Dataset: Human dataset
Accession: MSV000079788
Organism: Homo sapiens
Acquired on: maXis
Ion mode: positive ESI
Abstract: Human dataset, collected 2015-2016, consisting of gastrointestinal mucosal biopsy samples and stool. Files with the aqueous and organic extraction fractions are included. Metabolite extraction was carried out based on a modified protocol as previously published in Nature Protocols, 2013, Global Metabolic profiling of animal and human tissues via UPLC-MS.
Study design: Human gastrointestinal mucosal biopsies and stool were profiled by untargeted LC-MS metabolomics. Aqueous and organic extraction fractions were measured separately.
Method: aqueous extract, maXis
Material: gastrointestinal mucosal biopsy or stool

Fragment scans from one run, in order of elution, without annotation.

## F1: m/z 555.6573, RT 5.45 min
m/z & intensidade \\
102.068 & 24 \\
124.081 & 26 \\
131.070 & 6 \\
133.087 & 100 \\
134.090 & 7 \\
138.033 & 10 \\
144.078 & 41 \\
146.094 & 22 \\
147.038 & 9 \\
155.099 & 11 \\
160.046 & 7 \\
166.090 & 23 \\
168.108 & 6 \\
177.113 & 63 \\
182.059 & 10 \\
188.106 & 10 \\
199.096 & 7 \\
221.140 & 20 \\
349.186 & 7 \\
393.213 & 6 \\
437.239 & 6 \\
481.262 & 7 \\

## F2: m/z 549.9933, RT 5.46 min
m/z & intensidade \\
102.066 & 48 \\
111.071 & 6 \\
115.075 & 6 \\
117.090 & 4 \\
124.079 & 24 \\
131.068 & 6 \\
133.084 & 100 \\
134.088 & 4 \\
146.091 & 21 \\
155.098 & 15 \\
175.095 & 4 \\
177.110 & 37 \\
178.113 & 5 \\
221.135 & 7 \\

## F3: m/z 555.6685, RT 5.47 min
m/z & intensidade \\
102.066 & 41 \\
117.089 & 5 \\
124.079 & 35 \\
131.069 & 4 \\
133.084 & 100 \\
134.088 & 5 \\
144.074 & 24 \\
146.092 & 15 \\
155.097 & 17 \\
166.088 & 14 \\
168.104 & 8 \\
175.094 & 6 \\
177.110 & 65 \\
178.113 & 5 \\
188.100 & 6 \\
190.116 & 4 \\
221.135 & 15 \\
347.161 & 4 \\
349.180 & 8 \\
393.205 & 8 \\
437.228 & 7 \\
525.282 & 7 \\

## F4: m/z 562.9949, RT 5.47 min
m/z & intensidade \\
102.065 & 19 \\
111.070 & 8 \\
124.079 & 15 \\
130.045 & 6 \\
131.065 & 11 \\
133.084 & 100 \\
134.087 & 8 \\
144.075 & 38 \\
146.092 & 8 \\
152.058 & 5 \\
155.096 & 20 \\
166.088 & 26 \\
177.110 & 62 \\
178.112 & 7 \\
188.100 & 21 \\
210.112 & 7 \\
221.135 & 24 \\
287.143 & 6 \\
393.204 & 7 \\
437.229 & 7 \\
481.251 & 5 \\
525.279 & 5 \\

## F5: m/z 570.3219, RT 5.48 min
m/z & intensidade \\
102.066 & 24 \\
124.078 & 21 \\
133.084 & 100 \\
138.031 & 31 \\
144.074 & 74 \\
146.092 & 24 \\
147.037 & 21 \\
151.056 & 12 \\
155.096 & 14 \\
160.043 & 28 \\
166.087 & 60 \\
174.070 & 12 \\
175.091 & 13 \\
177.110 & 96 \\
182.056 & 20 \\
188.099 & 27 \\
204.069 & 21 \\
210.114 & 13 \\
221.134 & 30 \\
232.126 & 11 \\
254.139 & 10 \\
437.226 & 10 \\

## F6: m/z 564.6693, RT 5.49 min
m/z & intensidade \\
102.066 & 52 \\
111.072 & 4 \\
113.059 & 4 \\
117.091 & 4 \\
124.079 & 32 \\
131.068 & 8 \\
133.085 & 100 \\
134.088 & 3 \\
138.030 & 3 \\
144.075 & 6 \\
146.092 & 25 \\
155.097 & 16 \\
159.101 & 4 \\
166.088 & 5 \\
168.105 & 4 \\
175.095 & 5 \\
177.110 & 42 \\
178.114 & 4 \\
188.100 & 4 \\
199.124 & 4 \\
221.135 & 7 \\

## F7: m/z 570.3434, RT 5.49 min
m/z & intensidade \\
102.066 & 36 \\
117.090 & 4 \\
124.079 & 30 \\
131.070 & 4 \\
133.085 & 100 \\
134.088 & 9 \\
144.076 & 21 \\
146.092 & 18 \\
155.098 & 10 \\
166.088 & 9 \\
168.104 & 7 \\
175.095 & 6 \\
177.110 & 58 \\
199.125 & 6 \\
221.136 & 12 \\
265.161 & 5 \\
349.179 & 5 \\
393.204 & 5 \\
435.217 & 3 \\
437.230 & 4 \\
481.257 & 5 \\
525.282 & 5 \\

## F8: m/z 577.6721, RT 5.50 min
m/z & intensidade \\
102.066 & 19 \\
124.079 & 20 \\
133.085 & 100 \\
134.088 & 9 \\
137.060 & 6 \\
144.075 & 54 \\
146.092 & 13 \\
155.096 & 12 \\
166.088 & 41 \\
175.093 & 7 \\
177.111 & 64 \\
178.113 & 9 \\
188.101 & 24 \\
210.114 & 6 \\
221.137 & 29 \\
265.163 & 6 \\
287.140 & 6 \\
331.169 & 7 \\
349.180 & 8 \\
393.208 & 6 \\
481.256 & 8 \\
569.308 & 6 \\

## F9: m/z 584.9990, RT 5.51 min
m/z & intensidade \\
102.066 & 16 \\
124.080 & 17 \\
133.085 & 100 \\
134.088 & 8 \\
138.031 & 17 \\
144.075 & 57 \\
146.091 & 8 \\
147.036 & 15 \\
151.058 & 14 \\
155.097 & 8 \\
160.044 & 18 \\
166.088 & 49 \\
177.110 & 76 \\
182.057 & 10 \\
188.101 & 21 \\
210.115 & 8 \\
221.137 & 23 \\
232.126 & 8 \\
331.170 & 7 \\
349.179 & 7 \\
525.280 & 11 \\
569.309 & 11 \\

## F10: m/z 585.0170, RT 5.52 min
m/z & intensidade \\
102.068 & 30 \\
124.082 & 23 \\
133.087 & 100 \\
134.090 & 5 \\
144.078 & 29 \\
146.095 & 19 \\
155.100 & 15 \\
160.047 & 6 \\
166.090 & 13 \\
168.108 & 7 \\
177.113 & 55 \\
178.118 & 5 \\
182.060 & 5 \\
188.103 & 11 \\
199.126 & 6 \\
221.140 & 15 \\
349.184 & 5 \\
393.212 & 6 \\
437.239 & 6 \\
481.266 & 5 \\
525.293 & 5 \\
569.318 & 5 \\

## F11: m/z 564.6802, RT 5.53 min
m/z & intensidade \\
102.068 & 54 \\
111.076 & 23 \\
117.090 & 9 \\
124.082 & 46 \\
125.083 & 5 \\
131.070 & 11 \\
132.081 & 6 \\
133.086 & 100 \\
134.090 & 8 \\
145.081 & 5 \\
146.093 & 9 \\
147.097 & 7 \\
155.100 & 29 \\
157.128 & 5 \\
177.113 & 21 \\
203.128 & 7 \\
221.142 & 8 \\
225.086 & 7 \\
311.159 & 6 \\
487.219 & 6 \\
494.273 & 5 \\
497.651 & 7 \\

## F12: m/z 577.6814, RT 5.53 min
m/z & intensidade \\
102.068 & 44 \\
111.073 & 6 \\
115.075 & 3 \\
117.092 & 5 \\
124.081 & 24 \\
131.070 & 5 \\
133.087 & 100 \\
134.089 & 6 \\
144.078 & 3 \\
146.094 & 21 \\
155.100 & 17 \\
168.108 & 5 \\
175.097 & 6 \\
177.113 & 45 \\
178.117 & 4 \\
199.126 & 3 \\
221.140 & 8 \\

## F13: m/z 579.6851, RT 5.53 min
m/z & intensidade \\
102.068 & 51 \\
111.074 & 6 \\
115.076 & 5 \\
117.091 & 5 \\
124.081 & 32 \\
131.071 & 9 \\
133.087 & 100 \\
134.090 & 6 \\
146.095 & 19 \\
155.100 & 22 \\
159.103 & 7 \\
168.108 & 8 \\
175.098 & 7 \\
177.113 & 43 \\
178.116 & 6 \\
199.126 & 3 \\
221.138 & 8 \\

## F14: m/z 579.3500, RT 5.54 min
m/z & intensidade \\
102.068 & 47 \\
103.070 & 4 \\
113.058 & 4 \\
117.090 & 6 \\
120.082 & 4 \\
124.080 & 21 \\
131.070 & 7 \\
133.085 & 100 \\
134.089 & 6 \\
145.078 & 3 \\
146.093 & 16 \\
155.097 & 23 \\
159.100 & 3 \\
175.096 & 4 \\
177.113 & 34 \\
178.114 & 5 \\
221.138 & 5 \\

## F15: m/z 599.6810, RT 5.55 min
m/z & intensidade \\
102.067 & 27 \\
124.081 & 22 \\
131.069 & 5 \\
133.085 & 100 \\
134.089 & 7 \\
138.032 & 14 \\
144.076 & 43 \\
146.093 & 17 \\
147.038 & 6 \\
155.099 & 12 \\
160.045 & 7 \\
166.089 & 27 \\
168.106 & 9 \\
175.095 & 9 \\
177.112 & 68 \\
188.102 & 10 \\
204.071 & 6 \\
210.115 & 6 \\
221.138 & 15 \\
265.163 & 6 \\
349.181 & 7 \\
393.209 & 6 \\

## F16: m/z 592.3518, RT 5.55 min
m/z & intensidade \\
102.067 & 41 \\
111.072 & 6 \\
113.060 & 4 \\
115.073 & 5 \\
117.090 & 3 \\
124.080 & 30 \\
131.069 & 4 \\
133.086 & 100 \\
134.089 & 4 \\
144.077 & 12 \\
146.093 & 22 \\
152.057 & 3 \\
155.098 & 20 \\
159.100 & 3 \\
166.090 & 5 \\
168.105 & 6 \\
175.095 & 4 \\
177.111 & 50 \\
178.114 & 5 \\
199.124 & 6 \\
221.138 & 8 \\
569.307 & 3 \\

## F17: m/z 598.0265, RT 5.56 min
m/z & intensidade \\
102.068 & 34 \\
117.091 & 6 \\
124.079 & 37 \\
131.069 & 9 \\
133.086 & 100 \\
134.089 & 9 \\
144.076 & 21 \\
146.093 & 20 \\
155.099 & 14 \\
166.089 & 16 \\
168.107 & 9 \\
175.097 & 6 \\
177.111 & 62 \\
178.115 & 5 \\
182.062 & 5 \\
188.102 & 9 \\
190.119 & 4 \\
199.125 & 6 \\
210.117 & 6 \\
221.137 & 14 \\
265.161 & 5 \\
481.259 & 5 \\

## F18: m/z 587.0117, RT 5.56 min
m/z & intensidade \\
102.068 & 17 \\
113.058 & 13 \\
120.078 & 11 \\
124.080 & 38 \\
133.085 & 100 \\
136.075 & 10 \\
144.076 & 19 \\
146.092 & 23 \\
152.030 & 9 \\
155.096 & 21 \\
166.090 & 9 \\
168.105 & 13 \\
177.111 & 53 \\
190.119 & 17 \\
221.136 & 14 \\
305.160 & 15 \\
349.182 & 14 \\
350.170 & 10 \\
393.208 & 13 \\
437.232 & 17 \\
475.162 & 10 \\
553.271 & 9 \\

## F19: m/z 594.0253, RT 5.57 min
m/z & intensidade \\
102.067 & 43 \\
111.072 & 7 \\
113.059 & 3 \\
115.074 & 3 \\
117.090 & 4 \\
124.080 & 23 \\
129.102 & 4 \\
131.069 & 4 \\
132.076 & 4 \\
133.085 & 100 \\
134.089 & 8 \\
144.075 & 5 \\
146.095 & 12 \\
155.098 & 12 \\
161.062 & 3 \\
166.086 & 4 \\
168.105 & 6 \\
175.095 & 6 \\
177.112 & 42 \\
178.114 & 6 \\
221.138 & 8 \\

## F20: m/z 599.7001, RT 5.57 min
m/z & intensidade \\
102.068 & 30 \\
111.073 & 5 \\
124.081 & 21 \\
133.085 & 100 \\
134.088 & 11 \\
144.076 & 22 \\
146.093 & 19 \\
155.098 & 20 \\
166.089 & 13 \\
168.106 & 12 \\
175.095 & 7 \\
177.112 & 70 \\
178.115 & 7 \\
188.099 & 5 \\
215.129 & 5 \\
221.138 & 15 \\
349.182 & 13 \\
393.209 & 9 \\
394.209 & 5 \\
525.288 & 6 \\
526.281 & 5 \\
569.314 & 5 \\

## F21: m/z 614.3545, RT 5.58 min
m/z & intensidade \\
102.066 & 33 \\
124.081 & 25 \\
131.071 & 8 \\
133.085 & 100 \\
138.032 & 9 \\
144.076 & 39 \\
146.093 & 23 \\
155.099 & 20 \\
166.089 & 30 \\
168.107 & 11 \\
175.096 & 12 \\
177.111 & 73 \\
178.114 & 7 \\
188.103 & 16 \\
199.124 & 7 \\
210.115 & 7 \\
221.137 & 23 \\
265.163 & 10 \\
309.189 & 10 \\
393.207 & 8 \\
437.238 & 10 \\
481.259 & 7 \\

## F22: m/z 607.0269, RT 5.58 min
m/z & intensidade \\
102.067 & 28 \\
111.073 & 5 \\
115.074 & 3 \\
117.091 & 3 \\
124.080 & 24 \\
131.070 & 5 \\
133.085 & 100 \\
134.088 & 6 \\
135.099 & 3 \\
144.076 & 12 \\
146.092 & 17 \\
155.098 & 19 \\
166.089 & 4 \\
168.105 & 7 \\
175.095 & 5 \\
177.111 & 56 \\
178.115 & 4 \\
188.102 & 3 \\
196.086 & 4 \\
221.138 & 8 \\

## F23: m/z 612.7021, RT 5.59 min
m/z & intensidade \\
102.067 & 29 \\
117.090 & 4 \\
124.080 & 23 \\
131.070 & 4 \\
133.085 & 100 \\
134.088 & 6 \\
144.076 & 18 \\
146.092 & 17 \\
155.098 & 15 \\
166.089 & 11 \\
168.106 & 5 \\
175.097 & 5 \\
177.111 & 45 \\
178.115 & 4 \\
188.103 & 5 \\
190.119 & 4 \\
199.092 & 3 \\
199.123 & 4 \\
221.137 & 9 \\
265.163 & 5 \\
393.207 & 4 \\
437.233 & 5 \\

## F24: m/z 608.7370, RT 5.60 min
m/z & intensidade \\
102.073 & 53 \\
111.078 & 4 \\
113.065 & 3 \\
117.096 & 7 \\
124.087 & 33 \\
131.077 & 3 \\
133.093 & 100 \\
134.099 & 3 \\
144.084 & 5 \\
146.102 & 31 \\
155.107 & 18 \\
159.109 & 4 \\
168.119 & 5 \\
175.105 & 6 \\
177.122 & 43 \\
178.126 & 6 \\
188.115 & 4 \\
199.135 & 4 \\
219.135 & 3 \\
221.149 & 8 \\
265.181 & 5 \\

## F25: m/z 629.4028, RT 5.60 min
m/z & intensidade \\
102.074 & 22 \\
122.073 & 10 \\
133.094 & 86 \\
134.097 & 14 \\
138.040 & 32 \\
144.085 & 60 \\
146.102 & 18 \\
147.046 & 10 \\
155.107 & 11 \\
160.054 & 27 \\
166.099 & 65 \\
168.117 & 14 \\
175.106 & 11 \\
177.121 & 100 \\
182.068 & 20 \\
188.113 & 25 \\
204.084 & 12 \\
210.130 & 9 \\
221.150 & 41 \\
232.142 & 11 \\
265.179 & 11 \\
437.260 & 9 \\

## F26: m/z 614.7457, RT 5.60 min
m/z & intensidade \\
89.062 & 8 \\
102.074 & 36 \\
113.070 & 8 \\
124.088 & 22 \\
129.109 & 11 \\
131.078 & 13 \\
133.094 & 100 \\
134.096 & 11 \\
144.085 & 31 \\
146.102 & 42 \\
155.108 & 32 \\
166.100 & 17 \\
168.119 & 9 \\
175.108 & 11 \\
177.122 & 83 \\
178.126 & 10 \\
188.116 & 11 \\
221.148 & 19 \\
265.176 & 9 \\
309.207 & 9 \\
437.260 & 12 \\
525.316 & 10 \\

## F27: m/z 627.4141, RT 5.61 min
m/z & intensidade \\
102.074 & 35 \\
111.077 & 7 \\
117.098 & 8 \\
124.087 & 30 \\
133.093 & 99 \\
134.097 & 13 \\
138.039 & 8 \\
144.085 & 35 \\
146.101 & 28 \\
155.108 & 23 \\
160.053 & 8 \\
166.099 & 33 \\
168.115 & 17 \\
175.106 & 8 \\
177.122 & 100 \\
178.125 & 9 \\
188.112 & 16 \\
199.138 & 8 \\
221.153 & 27 \\
232.143 & 10 \\
265.180 & 7 \\
624.066 & 14 \\

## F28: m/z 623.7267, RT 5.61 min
m/z & intensidade \\
133.093 & 5 \\
478.017 & 4 \\
540.037 & 10 \\
558.047 & 4 \\
622.066 & 100 \\

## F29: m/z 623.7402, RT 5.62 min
m/z & intensidade \\
133.092 & 5 \\
393.989 & 3 \\
456.008 & 3 \\
476.016 & 3 \\
478.011 & 4 \\
540.030 & 13 \\
558.041 & 5 \\
622.059 & 100 \\

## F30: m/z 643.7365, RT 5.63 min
m/z & intensidade \\
102.072 & 10 \\
124.086 & 16 \\
131.076 & 11 \\
133.092 & 100 \\
138.039 & 31 \\
144.083 & 66 \\
146.101 & 9 \\
147.046 & 16 \\
160.053 & 16 \\
166.097 & 73 \\
175.103 & 9 \\
177.119 & 79 \\
178.124 & 9 \\
182.067 & 17 \\
188.112 & 25 \\
204.079 & 11 \\
210.128 & 20 \\
221.150 & 25 \\
232.137 & 16 \\
243.131 & 10 \\
331.186 & 11 \\
569.337 & 8 \\

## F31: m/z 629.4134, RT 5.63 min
m/z & intensidade \\
102.072 & 44 \\
117.095 & 11 \\
124.086 & 35 \\
131.075 & 11 \\
133.092 & 100 \\
144.083 & 31 \\
146.099 & 26 \\
155.105 & 29 \\
157.091 & 12 \\
160.051 & 11 \\
166.098 & 17 \\
168.115 & 15 \\
177.121 & 67 \\
178.122 & 18 \\
199.103 & 10 \\
204.083 & 8 \\
212.144 & 12 \\
221.149 & 20 \\
350.199 & 10 \\
375.213 & 9 \\
437.258 & 11 \\
481.282 & 10 \\

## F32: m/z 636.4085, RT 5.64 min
m/z & intensidade \\
102.072 & 38 \\
111.077 & 8 \\
117.095 & 6 \\
124.086 & 32 \\
131.079 & 7 \\
133.092 & 100 \\
134.095 & 7 \\
144.082 & 22 \\
146.100 & 31 \\
155.106 & 25 \\
166.096 & 13 \\
168.116 & 7 \\
174.081 & 8 \\
175.103 & 8 \\
177.120 & 49 \\
178.123 & 8 \\
188.113 & 10 \\
196.094 & 6 \\
199.131 & 7 \\
221.148 & 17 \\
393.225 & 8 \\
613.363 & 6 \\

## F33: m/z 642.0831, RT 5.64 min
m/z & intensidade \\
102.072 & 33 \\
124.086 & 28 \\
133.092 & 100 \\
144.083 & 31 \\
146.100 & 17 \\
147.042 & 8 \\
155.105 & 35 \\
159.109 & 7 \\
160.053 & 8 \\
166.099 & 15 \\
168.113 & 13 \\
175.104 & 7 \\
177.120 & 79 \\
178.122 & 9 \\
182.067 & 9 \\
188.111 & 18 \\
199.134 & 8 \\
204.082 & 7 \\
210.125 & 8 \\
221.146 & 27 \\
430.310 & 8 \\
525.312 & 11 \\

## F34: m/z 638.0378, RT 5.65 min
m/z & intensidade \\
102.065 & 46 \\
111.070 & 10 \\
117.087 & 11 \\
120.076 & 7 \\
124.078 & 33 \\
131.067 & 7 \\
133.083 & 100 \\
134.086 & 7 \\
139.045 & 5 \\
144.072 & 8 \\
146.090 & 34 \\
155.095 & 17 \\
155.121 & 5 \\
159.095 & 6 \\
166.085 & 6 \\
168.101 & 10 \\
175.094 & 6 \\
177.108 & 44 \\
188.099 & 5 \\
199.128 & 4 \\
221.133 & 7 \\
602.008 & 7 \\

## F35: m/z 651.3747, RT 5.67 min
m/z & intensidade \\
102.065 & 30 \\
117.087 & 5 \\
124.078 & 31 \\
131.066 & 8 \\
133.083 & 100 \\
134.085 & 9 \\
144.071 & 14 \\
146.090 & 18 \\
155.095 & 21 \\
159.067 & 5 \\
161.111 & 5 \\
166.087 & 10 \\
168.106 & 6 \\
175.092 & 7 \\
177.108 & 42 \\
178.108 & 15 \\
219.116 & 7 \\
221.135 & 22 \\
265.152 & 8 \\
283.175 & 5 \\
391.182 & 5 \\
523.253 & 6 \\

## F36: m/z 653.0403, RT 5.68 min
m/z & intensidade \\
102.063 & 33 \\
110.067 & 5 \\
117.087 & 6 \\
120.073 & 6 \\
124.076 & 43 \\
129.098 & 5 \\
131.065 & 7 \\
133.081 & 100 \\
134.083 & 12 \\
144.070 & 5 \\
146.087 & 16 \\
155.093 & 18 \\
159.097 & 4 \\
166.086 & 5 \\
168.103 & 5 \\
177.105 & 47 \\
178.109 & 8 \\
190.117 & 5 \\
210.106 & 4 \\
218.090 & 5 \\
221.129 & 11 \\
267.171 & 4 \\

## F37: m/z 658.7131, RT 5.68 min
m/z & intensidade \\
102.063 & 22 \\
110.066 & 12 \\
120.075 & 17 \\
124.076 & 16 \\
129.097 & 28 \\
131.068 & 10 \\
133.082 & 100 \\
134.085 & 11 \\
144.073 & 18 \\
146.087 & 21 \\
155.094 & 29 \\
160.042 & 13 \\
166.084 & 34 \\
168.099 & 19 \\
177.105 & 46 \\
186.118 & 10 \\
188.097 & 21 \\
199.099 & 11 \\
250.097 & 11 \\
254.138 & 13 \\
438.229 & 15 \\
481.246 & 11 \\

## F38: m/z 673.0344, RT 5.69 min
m/z & intensidade \\
122.059 & 13 \\
124.076 & 14 \\
129.095 & 11 \\
133.081 & 100 \\
134.083 & 15 \\
144.072 & 96 \\
146.089 & 18 \\
151.050 & 13 \\
155.093 & 23 \\
160.039 & 13 \\
166.084 & 46 \\
168.101 & 12 \\
177.105 & 74 \\
182.051 & 12 \\
188.096 & 32 \\
210.110 & 14 \\
221.131 & 35 \\
232.119 & 22 \\
265.154 & 15 \\
276.146 & 11 \\
493.745 & 12 \\
596.310 & 12 \\

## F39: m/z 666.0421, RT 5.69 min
m/z & intensidade \\
102.063 & 57 \\
115.074 & 8 \\
117.086 & 13 \\
120.073 & 8 \\
124.077 & 36 \\
129.097 & 14 \\
133.081 & 100 \\
144.070 & 32 \\
146.090 & 29 \\
155.093 & 22 \\
159.098 & 7 \\
166.086 & 14 \\
168.101 & 14 \\
177.105 & 61 \\
188.094 & 9 \\
195.081 & 8 \\
199.118 & 7 \\
221.129 & 17 \\
375.184 & 7 \\
523.262 & 7 \\
622.005 & 96 \\
623.004 & 9 \\

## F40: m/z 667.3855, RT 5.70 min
m/z & intensidade \\
102.065 & 42 \\
117.089 & 6 \\
120.076 & 8 \\
124.077 & 30 \\
129.098 & 13 \\
131.067 & 7 \\
133.081 & 64 \\
136.075 & 5 \\
138.030 & 6 \\
146.088 & 29 \\
155.095 & 12 \\
157.087 & 5 \\
168.100 & 9 \\
177.107 & 42 \\
190.115 & 8 \\
199.121 & 10 \\
221.132 & 8 \\
371.217 & 6 \\
539.996 & 5 \\
558.022 & 6 \\
622.012 & 100 \\
623.009 & 12 \\

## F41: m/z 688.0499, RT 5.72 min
m/z & intensidade \\
102.064 & 21 \\
120.078 & 39 \\
124.078 & 29 \\
129.099 & 87 \\
133.083 & 86 \\
134.087 & 18 \\
144.074 & 35 \\
159.091 & 16 \\
160.041 & 15 \\
166.085 & 46 \\
171.111 & 16 \\
173.124 & 18 \\
175.095 & 20 \\
177.108 & 100 \\
178.114 & 26 \\
188.099 & 25 \\
204.063 & 15 \\
221.134 & 20 \\
245.070 & 22 \\
316.096 & 16 \\
488.246 & 17 \\
602.007 & 38 \\

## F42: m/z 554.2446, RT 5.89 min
m/z & intensidade \\
93.131 & 6 \\
102.068 & 6 \\
110.071 & 6 \\
120.079 & 6 \\
136.068 & 6 \\
157.089 & 6 \\
159.038 & 5 \\
199.131 & 6 \\
251.061 & 6 \\
340.870 & 5 \\
395.267 & 6 \\
407.429 & 6 \\
416.283 & 5 \\
421.972 & 6 \\
431.474 & 6 \\
500.223 & 6 \\
507.266 & 6 \\
513.900 & 5 \\
518.225 & 6 \\
518.293 & 5 \\
536.238 & 15 \\
554.242 & 100 \\

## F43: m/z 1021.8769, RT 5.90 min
m/z & intensidade \\
102.055 & 32 \\
129.100 & 20 \\
171.112 & 17 \\
173.090 & 28 \\
183.076 & 53 \\
201.086 & 86 \\
213.085 & 25 \\
231.096 & 21 \\
256.129 & 27 \\
272.123 & 21 \\
284.123 & 33 \\
302.134 & 25 \\
330.128 & 61 \\
331.133 & 19 \\
413.166 & 57 \\
414.167 & 22 \\
431.174 & 45 \\
484.202 & 100 \\
485.206 & 22 \\
502.213 & 27 \\
571.235 & 17 \\
589.248 & 21 \\

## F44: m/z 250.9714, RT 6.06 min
m/z & intensidade \\
97.951 & 7 \\
113.962 & 12 \\
113.982 & 6 \\
115.958 & 100 \\
128.962 & 7 \\
129.077 & 7 \\
133.970 & 32 \\
134.971 & 8 \\
136.989 & 7 \\
151.978 & 7 \\
183.001 & 7 \\
183.968 & 6 \\
184.961 & 7 \\
192.906 & 7 \\
194.964 & 8 \\
195.896 & 9 \\
203.937 & 7 \\
204.932 & 7 \\
211.931 & 7 \\
226.931 & 8 \\
232.162 & 6 \\
234.941 & 6 \\

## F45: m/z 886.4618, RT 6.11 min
m/z & intensidade \\
102.053 & 39 \\
120.080 & 51 \\
129.102 & 100 \\
130.106 & 22 \\
136.074 & 53 \\
167.121 & 26 \\
183.150 & 25 \\
199.180 & 24 \\
226.154 & 21 \\
230.115 & 23 \\
242.146 & 21 \\
244.091 & 26 \\
247.125 & 27 \\
269.128 & 21 \\
274.104 & 22 \\
284.128 & 22 \\
332.135 & 22 \\
378.194 & 25 \\
382.226 & 21 \\
621.306 & 22 \\
622.311 & 23 \\
683.995 & 28 \\

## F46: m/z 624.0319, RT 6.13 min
m/z & intensidade \\
393.969 & 3 \\
475.994 & 3 \\
477.989 & 4 \\
540.005 & 13 \\
558.015 & 4 \\
622.029 & 100 \\

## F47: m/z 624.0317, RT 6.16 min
m/z & intensidade \\
393.970 & 4 \\
455.986 & 3 \\
477.987 & 5 \\
540.005 & 11 \\
558.014 & 4 \\
622.029 & 100 \\

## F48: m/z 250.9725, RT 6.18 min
m/z & intensidade \\
97.975 & 5 \\
99.985 & 5 \\
113.963 & 5 \\
114.965 & 11 \\
115.959 & 100 \\
117.960 & 9 \\
126.970 & 5 \\
131.971 & 5 \\
133.968 & 31 \\
140.960 & 5 \\
150.934 & 6 \\
152.072 & 6 \\
153.995 & 5 \\
154.958 & 6 \\
156.985 & 5 \\
162.922 & 6 \\
185.930 & 5 \\
189.011 & 7 \\
192.101 & 5 \\
194.927 & 7 \\
206.920 & 5 \\
228.989 & 6 \\

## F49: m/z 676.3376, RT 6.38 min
m/z & intensidade \\
104.052 & 60 \\
120.079 & 20 \\
129.102 & 32 \\
155.115 & 13 \\
159.092 & 13 \\
187.109 & 12 \\
188.069 & 90 \\
205.096 & 40 \\
217.084 & 33 \\
239.150 & 12 \\
245.095 & 100 \\
246.099 & 14 \\
276.133 & 12 \\
300.136 & 15 \\
316.169 & 18 \\
344.162 & 42 \\
364.147 & 36 \\
386.182 & 15 \\
413.185 & 21 \\
532.289 & 18 \\
533.289 & 13 \\
542.226 & 15 \\

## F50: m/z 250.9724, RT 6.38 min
m/z & intensidade \\
113.964 & 14 \\
114.961 & 7 \\
115.958 & 100 \\
116.959 & 18 \\
131.972 & 8 \\
132.938 & 8 \\
133.969 & 64 \\
134.971 & 10 \\
135.967 & 8 \\
143.083 & 8 \\
144.014 & 7 \\
144.893 & 8 \\
148.091 & 8 \\
149.061 & 8 \\
155.980 & 8 \\
179.016 & 8 \\
193.050 & 7 \\
195.049 & 7 \\
205.126 & 8 \\
216.949 & 8 \\
218.821 & 9 \\
227.953 & 7 \\

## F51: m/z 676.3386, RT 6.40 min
m/z & intensidade \\
104.053 & 53 \\
120.081 & 22 \\
129.102 & 40 \\
146.060 & 11 \\
159.091 & 15 \\
188.070 & 68 \\
189.082 & 9 \\
200.102 & 11 \\
203.121 & 19 \\
205.096 & 40 \\
217.082 & 32 \\
242.186 & 19 \\
245.095 & 100 \\
246.097 & 13 \\
276.133 & 15 \\
316.166 & 17 \\
344.163 & 39 \\
364.150 & 35 \\
413.184 & 15 \\
431.193 & 11 \\
532.285 & 16 \\
542.226 & 14 \\

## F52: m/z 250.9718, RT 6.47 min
m/z & intensidade \\
51.022 & 10 \\
91.900 & 13 \\
97.991 & 10 \\
114.971 & 11 \\
115.959 & 100 \\
116.958 & 20 \\
117.955 & 12 \\
119.082 & 11 \\
121.027 & 13 \\
123.045 & 10 \\
128.971 & 11 \\
129.073 & 12 \\
131.972 & 14 \\
131.993 & 10 \\
133.972 & 34 \\
139.037 & 11 \\
148.086 & 10 \\
151.964 & 14 \\
179.000 & 14 \\
232.095 & 10 \\
235.024 & 10 \\
247.853 & 9 \\

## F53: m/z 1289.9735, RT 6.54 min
m/z & intensidade \\
120.080 & 64 \\
129.102 & 100 \\
187.107 & 26 \\
201.124 & 24 \\
214.153 & 16 \\
215.102 & 19 \\
215.137 & 17 \\
228.170 & 32 \\
229.120 & 16 \\
231.169 & 25 \\
233.164 & 32 \\
243.135 & 35 \\
244.091 & 21 \\
261.159 & 40 \\
301.150 & 15 \\
314.171 & 15 \\
326.134 & 21 \\
347.102 & 15 \\
356.228 & 31 \\
357.173 & 19 \\
390.204 & 17 \\
730.889 & 17 \\

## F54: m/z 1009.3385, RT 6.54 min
m/z & intensidade \\
101.070 & 13 \\
110.071 & 12 \\
120.080 & 37 \\
121.085 & 12 \\
129.102 & 100 \\
136.076 & 30 \\
159.090 & 18 \\
173.092 & 12 \\
187.107 & 53 \\
202.084 & 11 \\
215.103 & 20 \\
215.141 & 10 \\
228.171 & 17 \\
231.061 & 11 \\
231.169 & 20 \\
233.163 & 20 \\
243.135 & 14 \\
244.090 & 22 \\
261.157 & 15 \\
330.130 & 11 \\
356.232 & 10 \\
474.240 & 12 \\

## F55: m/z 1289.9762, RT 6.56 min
m/z & intensidade \\
120.080 & 34 \\
129.102 & 100 \\
187.107 & 32 \\
214.152 & 16 \\
215.103 & 36 \\
215.137 & 18 \\
228.170 & 26 \\
231.170 & 31 \\
233.165 & 44 \\
243.133 & 45 \\
244.091 & 29 \\
261.159 & 36 \\
285.153 & 20 \\
326.136 & 23 \\
344.146 & 16 \\
347.101 & 19 \\
356.229 & 34 \\
357.175 & 24 \\
390.202 & 41 \\
462.133 & 17 \\
577.152 & 20 \\
730.887 & 16 \\

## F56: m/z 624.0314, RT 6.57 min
m/z & intensidade \\
477.988 & 5 \\
540.005 & 12 \\
558.016 & 4 \\
622.030 & 100 \\

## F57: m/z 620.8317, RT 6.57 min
m/z & intensidade \\
172.113 & 5 \\
217.136 & 10 \\
269.939 & 7 \\
289.944 & 5 \\
290.925 & 5 \\
291.936 & 6 \\
311.948 & 5 \\
329.956 & 5 \\
331.952 & 13 \\
351.960 & 10 \\
373.964 & 6 \\
393.970 & 22 \\
395.965 & 5 \\
413.976 & 13 \\
415.972 & 16 \\
455.986 & 20 \\
457.980 & 7 \\
475.992 & 20 \\
477.989 & 43 \\
540.005 & 100 \\
541.007 & 11 \\
558.015 & 33 \\

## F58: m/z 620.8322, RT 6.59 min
m/z & intensidade \\
129.100 & 6 \\
217.136 & 8 \\
269.937 & 6 \\
289.942 & 10 \\
290.928 & 5 \\
329.957 & 6 \\
331.954 & 14 \\
351.960 & 9 \\
353.955 & 8 \\
393.970 & 28 \\
411.981 & 5 \\
413.976 & 20 \\
415.974 & 11 \\
416.961 & 6 \\
455.986 & 20 \\
457.983 & 6 \\
475.993 & 23 \\
477.989 & 43 \\
478.987 & 7 \\
540.006 & 100 \\
541.008 & 12 \\
558.015 & 31 \\

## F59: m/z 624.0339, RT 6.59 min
m/z & intensidade \\
477.988 & 5 \\
540.005 & 12 \\
558.016 & 4 \\
622.030 & 100 \\

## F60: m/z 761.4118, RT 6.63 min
m/z & intensidade \\
104.052 & 14 \\
110.072 & 22 \\
120.079 & 22 \\
129.102 & 100 \\
136.075 & 22 \\
141.102 & 12 \\
143.117 & 19 \\
159.092 & 24 \\
172.114 & 20 \\
184.072 & 13 \\
195.114 & 15 \\
200.137 & 11 \\
201.120 & 15 \\
215.139 & 13 \\
217.135 & 49 \\
231.096 & 18 \\
240.131 & 20 \\
242.184 & 13 \\
315.164 & 13 \\
407.162 & 11 \\
464.280 & 42 \\
465.243 & 12 \\
